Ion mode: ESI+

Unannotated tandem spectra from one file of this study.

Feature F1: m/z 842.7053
```text
831.6666 Th / 999
```

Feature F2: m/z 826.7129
```text
663.6234 Th / 999
```

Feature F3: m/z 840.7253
```text
678.6496 Th / 999
```

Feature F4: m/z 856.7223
```text
846.6813 Th / 999
846.6989 Th / 839
```

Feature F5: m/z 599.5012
```text
597.4824 Th / 999
```

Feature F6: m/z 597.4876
```text
263.2354 Th / 31
597.4874 Th / 999
```

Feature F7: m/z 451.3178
```text
413.2675 Th / 999
```

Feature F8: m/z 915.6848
```text
902.7232 Th / 999
```

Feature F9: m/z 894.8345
```text
261.2197 Th / 61
263.2360 Th / 75
597.4898 Th / 999
599.5043 Th / 553
600.5139 Th / 62
619.4715 Th / 405
621.4849 Th / 208
```

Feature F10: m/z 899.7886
```text
261.2197 Th / 61
263.2360 Th / 75
597.4898 Th / 999
599.5043 Th / 553
600.5139 Th / 62
619.4715 Th / 405
621.4849 Th / 208
```

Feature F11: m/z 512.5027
```text
512.4980 Th / 860
512.5110 Th / 999
```

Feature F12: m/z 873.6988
```text
573.4891 Th / 254
595.4744 Th / 705
873.6926 Th / 999
873.7115 Th / 515
```

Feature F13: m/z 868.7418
```text
573.4855 Th / 281
595.4709 Th / 999
```

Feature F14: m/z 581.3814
```text
581.3806 Th / 999
```

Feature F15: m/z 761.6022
```text
745.6384 Th / 999
```

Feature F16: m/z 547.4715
```text
540.5289 Th / 785
547.4685 Th / 999
```

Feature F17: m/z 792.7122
```text
301.1460 Th / 999
```

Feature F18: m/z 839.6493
```text
570.4643 Th / 155
825.6758 Th / 999
```

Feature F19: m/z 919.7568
```text
663.5108 Th / 91
664.5196 Th / 105
910.6556 Th / 69
919.7614 Th / 999
```

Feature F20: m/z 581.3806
```text
581.3748 Th / 999
581.3860 Th / 775
```

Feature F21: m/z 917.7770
```text
663.5225 Th / 999
905.7402 Th / 573
```

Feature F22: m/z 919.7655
```text
663.5225 Th / 96
905.7402 Th / 68
919.7597 Th / 999
```

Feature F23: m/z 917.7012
```text
663.5173 Th / 999
905.7277 Th / 807
905.7431 Th / 622
```

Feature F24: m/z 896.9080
```text
263.2371 Th / 49
337.2740 Th / 34
599.5050 Th / 999
621.4868 Th / 247
```

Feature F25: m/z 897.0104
```text
263.2371 Th / 49
337.2740 Th / 34
599.5050 Th / 999
621.4868 Th / 247
```

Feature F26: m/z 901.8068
```text
263.2371 Th / 49
337.2740 Th / 34
599.5050 Th / 999
621.4868 Th / 247
```

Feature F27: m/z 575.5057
```text
301.1393 Th / 999
573.4839 Th / 183
573.4961 Th / 93
575.5119 Th / 386
```

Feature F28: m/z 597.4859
```text
265.2425 Th / 31
597.4849 Th / 999
```

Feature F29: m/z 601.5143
```text
263.2365 Th / 82
597.4893 Th / 156
599.5040 Th / 999
601.5157 Th / 70
```

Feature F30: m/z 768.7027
```text
523.4723 Th / 999
```

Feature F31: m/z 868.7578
```text
573.4885 Th / 999
575.5036 Th / 853
576.5108 Th / 81
595.4716 Th / 299
597.5098 Th / 60
619.4739 Th / 35
```

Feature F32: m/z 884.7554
```text
261.2205 Th / 35
263.2371 Th / 49
337.2740 Th / 34
597.4880 Th / 68
599.5050 Th / 999
621.4868 Th / 178
875.7119 Th / 52
```

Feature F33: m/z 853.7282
```text
245.2239 Th / 999
```

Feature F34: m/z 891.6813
```text
263.2366 Th / 34
597.4880 Th / 336
599.5051 Th / 999
619.4652 Th / 116
621.4865 Th / 225
```

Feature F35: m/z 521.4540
```text
521.4677 Th / 999
```

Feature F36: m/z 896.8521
```text
261.2206 Th / 59
263.2369 Th / 72
337.2725 Th / 43
597.4882 Th / 214
599.5052 Th / 999
601.5168 Th / 131
621.4867 Th / 261
```

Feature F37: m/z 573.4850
```text
301.1396 Th / 999
301.1499 Th / 298
```

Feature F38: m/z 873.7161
```text
239.2378 Th / 34
313.2735 Th / 18
317.2427 Th / 9
577.5056 Th / 25
596.4850 Th / 55
599.5059 Th / 9
873.7132 Th / 999
```

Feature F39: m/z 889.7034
```text
265.2484 Th / 94
339.2893 Th / 43
597.4880 Th / 999
598.4906 Th / 941
602.5209 Th / 185
619.4652 Th / 634
623.4976 Th / 183
```

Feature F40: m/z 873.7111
```text
573.4862 Th / 999
574.4808 Th / 223
575.5026 Th / 748
576.5099 Th / 147
595.4683 Th / 43
598.4959 Th / 794
619.4664 Th / 819
619.4757 Th / 311
873.7119 Th / 410
```

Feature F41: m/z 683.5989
```text
301.1395 Th / 254
301.1512 Th / 38
413.2642 Th / 999
```

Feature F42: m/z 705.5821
```text
441.3098 Th / 5
705.5813 Th / 999
```

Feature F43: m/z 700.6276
```text
301.1395 Th / 254
301.1512 Th / 38
413.2642 Th / 999
```

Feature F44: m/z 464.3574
```text
414.2835 Th / 999
```

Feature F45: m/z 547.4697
```text
537.4888 Th / 102
540.5338 Th / 999
547.4689 Th / 753
```

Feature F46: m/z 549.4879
```text
537.4888 Th / 86
540.5338 Th / 999
547.4689 Th / 633
547.4869 Th / 120
549.4822 Th / 749
```

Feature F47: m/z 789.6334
```text
301.1409 Th / 335
414.2766 Th / 999
549.4848 Th / 349
```

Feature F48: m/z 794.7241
```text
301.1384 Th / 999
521.4519 Th / 405
```

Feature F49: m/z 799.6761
```text
301.1384 Th / 37
413.2650 Th / 999
414.2764 Th / 61
799.6790 Th / 108
```

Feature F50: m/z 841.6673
```text
237.2193 Th / 42
265.2501 Th / 45
547.4715 Th / 999
548.4832 Th / 47
576.5087 Th / 530
597.4917 Th / 100
```

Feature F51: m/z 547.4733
```text
237.2200 Th / 48
547.4727 Th / 999
```

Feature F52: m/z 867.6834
```text
854.7172 Th / 999
```

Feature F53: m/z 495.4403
```text
495.4379 Th / 999
495.4493 Th / 282
```

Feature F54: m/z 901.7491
```text
263.2350 Th / 98
601.5200 Th / 999
621.4835 Th / 305
623.5033 Th / 176
901.7459 Th / 567
```

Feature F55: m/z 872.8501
```text
245.2245 Th / 55
263.2374 Th / 202
319.2639 Th / 39
575.5054 Th / 999
597.4868 Th / 112
```

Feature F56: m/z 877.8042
```text
245.2245 Th / 55
263.2374 Th / 202
319.2639 Th / 46
575.5054 Th / 999
597.4868 Th / 112
622.4893 Th / 93
```

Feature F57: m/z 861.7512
```text
239.2365 Th / 31
313.2740 Th / 32
575.5054 Th / 999
```

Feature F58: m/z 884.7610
```text
245.2245 Th / 271
263.2374 Th / 999
319.2639 Th / 188
339.2881 Th / 94
622.4893 Th / 462
879.7344 Th / 301
```

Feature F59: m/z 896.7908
```text
263.2374 Th / 157
337.2732 Th / 34
599.5054 Th / 446
601.5205 Th / 999
621.4856 Th / 233
623.5018 Th / 223
```

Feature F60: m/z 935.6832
```text
663.5132 Th / 75
691.5387 Th / 266
691.5568 Th / 116
877.7268 Th / 999
878.7430 Th / 216
```

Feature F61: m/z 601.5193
```text
263.2348 Th / 147
265.2493 Th / 74
599.5023 Th / 989
601.5190 Th / 999
```

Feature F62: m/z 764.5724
```text
495.4361 Th / 621
523.4730 Th / 999
```

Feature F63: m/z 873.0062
```text
245.2242 Th / 87
573.4864 Th / 72
575.5052 Th / 999
597.4858 Th / 147
622.4882 Th / 97
```
